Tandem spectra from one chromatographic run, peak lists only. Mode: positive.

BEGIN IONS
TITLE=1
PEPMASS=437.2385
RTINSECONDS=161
437.2376 100
392.1632 10
363.1871 9
359.0911 10
344.6587 8
280.9123 8
273.0096 9
195.1005 8
193.0543 8
192.1152 8
153.0237 9
147.0633 8
145.0861 8
105.0680 8
END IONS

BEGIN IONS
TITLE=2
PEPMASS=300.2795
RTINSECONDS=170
300.2779 100
298.1324 8
297.1259 10
295.1551 6
263.7332 8
263.1607 5
245.1514 9
235.1684 5
225.1107 5
223.0989 5
203.1105 5
140.1437 10
121.0677 5
113.1029 4
END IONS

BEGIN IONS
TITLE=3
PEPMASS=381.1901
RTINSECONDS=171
381.1897 100
379.1769 54
363.1887 29
348.1848 15
347.1457 15
337.1636 14
307.1537 16
307.1016 15
293.1325 23
227.1895 17
221.0704 17
193.0891 19
191.1039 14
145.1035 15
END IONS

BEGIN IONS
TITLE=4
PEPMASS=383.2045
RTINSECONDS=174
383.2015 100
381.3210 13
381.1897 84
381.1330 13
365.1919 17
363.1809 21
339.1463 12
329.1727 16
291.1505 12
237.1037 13
205.0810 14
189.0901 14
163.1120 15
157.0670 13
END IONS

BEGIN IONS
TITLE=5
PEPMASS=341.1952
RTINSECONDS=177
341.1966 100
339.1810 30
323.1811 17
323.1176 14
307.1880 17
281.1346 20
265.1353 15
251.1225 18
249.1825 16
195.1019 22
181.0851 29
165.0917 15
151.0753 17
111.0820 16
END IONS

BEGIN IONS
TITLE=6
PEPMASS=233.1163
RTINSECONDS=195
233.1150 100
217.1223 9
215.0929 10
201.0919 9
195.0836 10
189.1261 15
183.0711 14
169.0408 9
167.1031 13
167.0568 10
164.0607 11
161.0007 11
158.9291 12
141.9411 13
END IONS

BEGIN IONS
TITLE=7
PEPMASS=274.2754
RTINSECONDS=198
274.2739 100
272.2295 8
227.1336 8
227.0997 10
215.1444 8
206.1270 9
195.1226 8
192.0269 7
162.0910 8
125.0215 7
122.9914 7
105.0680 11
104.9252 9
91.0562 7
END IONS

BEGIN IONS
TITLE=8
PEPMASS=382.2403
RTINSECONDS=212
382.2386 100
380.2361 16
379.2426 12
353.1232 6
318.2443 8
253.1378 6
253.0999 15
233.1166 6
221.0462 7
212.0785 6
209.1210 7
181.0515 6
161.0589 6
135.1227 6
END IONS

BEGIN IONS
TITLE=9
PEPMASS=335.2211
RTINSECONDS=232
335.2164 100
333.2032 59
333.1593 12
237.1786 10
219.1328 9
208.1377 9
195.0725 10
173.1331 9
171.1161 10
169.1030 9
157.1078 12
142.0763 9
135.0810 9
119.0809 14
END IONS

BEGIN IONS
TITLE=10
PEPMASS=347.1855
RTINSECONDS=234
347.1837 100
345.2213 4
345.1670 4
306.2086 2
261.1081 6
249.1136 3
246.1241 3
245.1651 2
241.1636 2
233.1198 3
220.1065 3
208.1070 4
193.0827 3
173.0599 3
END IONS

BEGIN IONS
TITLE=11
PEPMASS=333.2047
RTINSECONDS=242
333.2028 100
331.1911 87
317.2080 16
313.1465 9
287.1577 14
263.2559 8
233.1185 9
231.9088 10
205.1966 8
205.1310 11
203.1802 11
165.0923 17
159.1300 11
142.0788 8
END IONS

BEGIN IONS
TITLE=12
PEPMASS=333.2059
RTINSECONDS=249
333.2040 100
331.1868 84
315.1948 12
313.2837 9
247.1257 8
244.0598 8
229.1527 9
219.1121 8
208.9942 8
206.9707 10
186.0995 8
159.0671 9
133.0967 9
109.1003 9
END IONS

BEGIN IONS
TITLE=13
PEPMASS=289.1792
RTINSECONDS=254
289.1773 100
287.3132 11
287.1508 13
273.2174 11
273.1870 14
245.1649 8
229.0985 7
224.0894 7
201.1625 7
195.1448 7
192.1040 7
161.1397 7
127.1467 6
120.0798 8
END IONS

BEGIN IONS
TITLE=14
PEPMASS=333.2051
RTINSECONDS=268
333.2028 100
331.1881 20
331.1402 9
293.1960 11
265.1065 7
248.9033 8
245.1528 9
245.1142 9
241.0876 8
235.1307 11
227.9586 10
150.0690 7
107.9705 10
91.0544 8
END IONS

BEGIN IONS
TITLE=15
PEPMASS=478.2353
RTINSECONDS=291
478.2328 100
476.2909 8
462.3134 7
440.2285 9
403.1803 7
383.0141 7
377.0005 7
360.0948 7
277.1057 9
229.0780 7
223.1728 7
185.0720 7
181.0356 7
159.0295 7
END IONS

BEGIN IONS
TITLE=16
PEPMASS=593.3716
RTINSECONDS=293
591.3527 10
575.3632 10
479.2632 11
343.1773 8
325.1676 20
310.2074 21
309.2041 100
307.1584 37
264.1058 7
255.9670 7
211.0768 7
207.1002 28
149.0922 21
109.1024 9
END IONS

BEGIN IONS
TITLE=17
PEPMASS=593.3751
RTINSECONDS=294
591.3559 13
575.3592 9
479.2698 12
343.1689 10
325.1721 25
311.2087 11
310.2084 22
309.2030 100
307.1608 33
305.1191 9
269.2113 8
211.0611 9
207.0981 30
149.0923 26
END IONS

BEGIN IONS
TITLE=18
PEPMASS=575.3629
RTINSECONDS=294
575.3608 8
573.3525 5
573.3192 7
441.3314 5
365.1845 5
309.2022 8
308.1895 5
296.2808 5
293.1935 4
292.1951 36
291.1936 100
207.1010 5
193.0900 5
97.9919 5
END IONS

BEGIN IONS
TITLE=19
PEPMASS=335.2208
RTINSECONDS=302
335.2160 100
333.2039 42
296.1711 8
296.0067 9
293.8705 11
293.1749 8
280.9819 10
255.0156 8
245.1242 8
169.1200 10
158.9591 8
148.1173 8
143.0910 9
129.9877 10
END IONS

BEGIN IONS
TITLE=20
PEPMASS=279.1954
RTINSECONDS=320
279.1938 100
277.2229 10
277.1810 9
277.1404 8
219.2123 5
209.1542 7
195.9101 5
191.1397 8
181.1278 6
164.1601 5
162.9765 9
161.1320 6
130.0513 5
95.0853 6
END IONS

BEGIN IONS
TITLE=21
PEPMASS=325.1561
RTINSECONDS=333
325.1559 46
323.2858 8
323.2242 32
294.2800 8
291.1966 10
290.1818 38
289.1779 100
289.0832 8
285.2778 21
279.2252 8
235.1257 9
209.1209 9
194.1314 9
180.9794 8
END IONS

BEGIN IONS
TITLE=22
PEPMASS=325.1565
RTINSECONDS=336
325.1551 19
323.2183 13
290.1796 7
289.1783 100
285.2770 5
277.0989 4
259.0936 5
257.9064 5
249.1463 4
235.1293 4
END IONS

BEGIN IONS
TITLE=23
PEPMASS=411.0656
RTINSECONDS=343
411.0634 100
409.0654 59
309.2065 14
254.9933 32
252.9935 46
219.0169 25
217.0186 51
191.0190 54
189.0215 31
183.0418 15
181.0417 38
153.0457 29
140.0526 57
117.0696 14
END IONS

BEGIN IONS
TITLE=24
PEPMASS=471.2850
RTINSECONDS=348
471.2821 100
434.1817 6
408.1707 7
383.2515 7
379.0202 6
361.9210 6
355.1678 7
312.1503 6
279.2000 7
262.1588 8
239.8402 7
197.0510 7
179.1073 6
179.0780 6
END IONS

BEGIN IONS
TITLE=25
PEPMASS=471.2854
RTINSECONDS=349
471.2837 100
469.2996 5
458.3121 4
454.2903 4
453.2389 5
415.2661 4
403.4758 5
339.2005 9
321.1825 4
318.1318 4
199.1098 4
173.1356 4
121.0610 4
115.0733 4
END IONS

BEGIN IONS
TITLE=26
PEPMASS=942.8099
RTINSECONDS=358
488.8903 7
486.8894 20
485.9010 15
484.8927 83
483.9006 12
482.8973 100
481.9040 10
480.8998 60
450.9120 6
446.9166 13
444.9267 11
412.9359 7
410.9417 11
408.9460 10
END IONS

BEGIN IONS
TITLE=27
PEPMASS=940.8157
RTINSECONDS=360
486.8868 14
485.8989 12
484.8958 57
483.8972 19
482.8960 100
481.9027 7
480.8997 78
450.9532 6
446.9170 7
444.9230 11
410.9423 26
408.9462 12
302.1743 5
257.9509 7
END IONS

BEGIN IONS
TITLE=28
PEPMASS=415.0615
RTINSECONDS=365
415.0606 19
413.0625 93
412.0653 31
258.9869 38
257.9948 30
256.9903 100
255.9922 28
254.9927 38
191.0213 17
155.0450 27
153.0489 16
140.0540 35
129.0352 16
124.9762 19
END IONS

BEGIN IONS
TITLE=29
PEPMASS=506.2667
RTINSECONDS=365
506.2639 100
434.2480 4
431.0496 9
402.8085 3
397.8667 4
395.0741 4
367.1496 4
342.2055 4
291.1870 3
239.0488 4
226.9406 5
167.0748 3
134.0697 3
95.0880 4
END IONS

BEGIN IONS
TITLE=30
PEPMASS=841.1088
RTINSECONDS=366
710.3025 6
701.3507 6
435.0484 26
434.0476 19
433.0473 89
432.0511 20
431.0481 100
412.8160 7
400.0833 7
399.0669 11
397.0717 32
396.0778 9
395.0731 27
285.1059 26
END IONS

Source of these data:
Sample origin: Cyanobacteria
MS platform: maXis
Preparation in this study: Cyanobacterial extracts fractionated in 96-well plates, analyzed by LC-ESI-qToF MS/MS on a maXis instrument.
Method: LC-ESI-qToF MS/MS, maXis
Data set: Cyanobacteria
